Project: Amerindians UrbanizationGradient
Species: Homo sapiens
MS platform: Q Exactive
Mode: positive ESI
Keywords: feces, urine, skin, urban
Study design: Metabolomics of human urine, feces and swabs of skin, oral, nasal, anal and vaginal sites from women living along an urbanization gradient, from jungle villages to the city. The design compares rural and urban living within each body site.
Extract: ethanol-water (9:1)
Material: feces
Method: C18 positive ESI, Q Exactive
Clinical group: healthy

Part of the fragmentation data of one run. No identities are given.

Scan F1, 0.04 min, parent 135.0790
56.0374=24;68.0373=14;81.0448=14;83.0241=32;84.0320=114;93.0448=999;94.0526=798;95.0557=13;95.0608=31;107.0856=39;135.0791=649

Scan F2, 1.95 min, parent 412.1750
137.0597=17;201.0784=164;216.1021=999;217.1057=58;412.1756=199

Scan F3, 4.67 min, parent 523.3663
67.0547=456;69.0702=999;81.0702=970;93.0699=716;95.0856=962;107.0857=633;109.1014=573;119.0855=518;121.0648=586;121.1013=569;131.0856=459;133.1012=550;135.0806=524;137.0598=564;139.1118=483;140.0684=525;145.1013=591;147.1170=527;149.0962=724;159.1171=443;173.1328=475;331.2275=462

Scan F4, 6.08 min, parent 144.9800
62.9295=159;103.9556=101;121.9662=999;122.9699=10;144.9822=89

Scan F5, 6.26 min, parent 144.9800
62.9295=146;103.9556=90;121.9661=999;144.9822=101

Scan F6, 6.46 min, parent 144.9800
62.9295=149;103.9556=92;121.9661=999;144.9822=101

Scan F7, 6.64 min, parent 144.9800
62.9295=171;80.9394=10;103.9556=100;121.9661=999;144.9821=78

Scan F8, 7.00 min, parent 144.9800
62.9295=151;103.9557=110;121.9662=999;144.9823=71

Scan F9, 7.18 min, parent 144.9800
62.9295=165;103.9556=116;121.9662=999;144.9822=66

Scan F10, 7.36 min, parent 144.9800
62.9295=165;80.9395=11;103.9557=122;121.9663=999;144.9823=64

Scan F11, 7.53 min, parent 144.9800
62.9296=157;103.9557=122;121.9663=999;122.9698=12;144.9823=59

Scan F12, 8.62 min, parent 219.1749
57.0705=61;69.0706=44;82.0621=54;84.0806=47;93.0702=65;95.0491=74;95.0854=57;107.0859=78;109.1015=70;121.1011=94;123.1163=58;133.1018=59;175.0758=120;198.2162=56;201.1275=76;203.1432=130;219.1747=999
